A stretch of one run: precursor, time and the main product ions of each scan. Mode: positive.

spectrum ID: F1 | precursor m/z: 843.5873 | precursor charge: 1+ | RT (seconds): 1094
749.4865; 1.000
785.5705; 0.753
783.4714; 0.619
745.4798; 0.601
756.6069; 0.479
751.7379; 0.422
835.0873; 0.390
311.2820; 0.384
706.5201; 0.382
408.3405; 0.374
742.5872; 0.345
603.9420; 0.322
561.4547; 0.318
267.2457; 0.314

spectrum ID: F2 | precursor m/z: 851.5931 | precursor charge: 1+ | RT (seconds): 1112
764.5438; 1.000
623.4458; 0.704
807.8973; 0.602
750.8165; 0.570
791.7299; 0.478
769.7221; 0.460
387.3925; 0.409
834.2261; 0.394
702.9347; 0.386
362.1961; 0.350
666.7485; 0.329
652.6974; 0.318
464.4544; 0.275
775.6459; 0.255

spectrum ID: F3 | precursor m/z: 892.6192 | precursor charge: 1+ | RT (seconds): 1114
635.6595; 1.000
258.0470; 0.530
733.5898; 0.489
791.4550; 0.362
352.3696; 0.358
240.0510; 0.220
591.6988; 0.219
874.7874; 0.181
875.5923; 0.158
577.6141; 0.150
566.1993; 0.109
519.6788; 0.103
834.6237; 0.103
481.3216; 0.102

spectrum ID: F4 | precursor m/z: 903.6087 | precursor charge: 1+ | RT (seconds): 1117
767.5845; 1.000
885.6104; 0.688
643.5469; 0.642
784.7698; 0.607
829.4910; 0.503
269.2329; 0.494
543.5283; 0.418
780.5985; 0.412
843.9974; 0.412
828.6694; 0.396
456.3309; 0.390
785.6588; 0.381
664.5854; 0.369
868.5352; 0.359

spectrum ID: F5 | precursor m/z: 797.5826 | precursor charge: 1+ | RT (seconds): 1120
362.3013; 1.000
361.3118; 0.981
779.6406; 0.904
739.6226; 0.524
184.0842; 0.499
753.7936; 0.337
700.6503; 0.325
339.3500; 0.300
615.5650; 0.299
596.5085; 0.266
612.6592; 0.258
766.4919; 0.216
738.4729; 0.201
683.4604; 0.193

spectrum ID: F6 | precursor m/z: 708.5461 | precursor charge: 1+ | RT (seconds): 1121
184.0741; 1.000
185.0777; 0.267
186.0786; 0.120

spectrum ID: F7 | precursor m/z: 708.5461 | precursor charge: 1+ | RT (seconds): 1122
184.0062; 1.000
184.9892; 0.315
185.9859; 0.142

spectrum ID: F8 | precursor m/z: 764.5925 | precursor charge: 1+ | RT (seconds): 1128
623.4950; 1.000
184.1046; 0.473
706.5257; 0.329
591.5474; 0.063
524.4330; 0.045
661.4739; 0.028
480.4088; 0.024
579.5347; 0.023

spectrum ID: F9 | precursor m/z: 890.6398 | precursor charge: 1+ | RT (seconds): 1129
707.6282; 1.000
832.6206; 0.197
705.6384; 0.166
706.5652; 0.096
720.6504; 0.071
199.1502; 0.050
858.5472; 0.047
760.4506; 0.045
311.3638; 0.040
721.5762; 0.036
830.7272; 0.032
550.4636; 0.029
549.3143; 0.027
183.9554; 0.027

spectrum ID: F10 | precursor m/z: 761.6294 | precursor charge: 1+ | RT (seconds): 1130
184.0051; 1.000
255.2603; 0.480
227.2751; 0.346
280.9066; 0.290
360.3658; 0.281
743.6799; 0.260
503.4019; 0.250
619.8508; 0.242
744.6252; 0.202
577.5424; 0.161
685.6873; 0.159
233.9994; 0.159
403.3027; 0.158
256.3113; 0.146

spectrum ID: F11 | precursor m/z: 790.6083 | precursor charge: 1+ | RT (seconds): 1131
649.4979; 1.000
605.5331; 0.420
732.5995; 0.309
610.5983; 0.188
183.9817; 0.161
628.6165; 0.076
725.4871; 0.075
262.1521; 0.067
604.5538; 0.048
603.5786; 0.035
772.5501; 0.034
648.3323; 0.034
617.6534; 0.022

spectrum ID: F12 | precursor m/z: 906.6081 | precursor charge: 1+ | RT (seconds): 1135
611.5429; 1.000
730.2805; 0.565
888.5029; 0.536
567.1498; 0.439
754.3129; 0.369
848.7243; 0.347
372.2957; 0.344
604.0181; 0.271
887.5052; 0.200
846.4236; 0.151
503.1074; 0.145
376.1158; 0.123
324.2777; 0.104
817.7291; 0.055

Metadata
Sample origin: Homo sapiens
Instrument: LTQ Orbitrap Velos
Study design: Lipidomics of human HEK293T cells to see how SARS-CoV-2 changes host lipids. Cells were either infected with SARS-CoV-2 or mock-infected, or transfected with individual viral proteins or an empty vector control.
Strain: HEK293T-ACE2
Material: cells
Treatment: mock infection
Project: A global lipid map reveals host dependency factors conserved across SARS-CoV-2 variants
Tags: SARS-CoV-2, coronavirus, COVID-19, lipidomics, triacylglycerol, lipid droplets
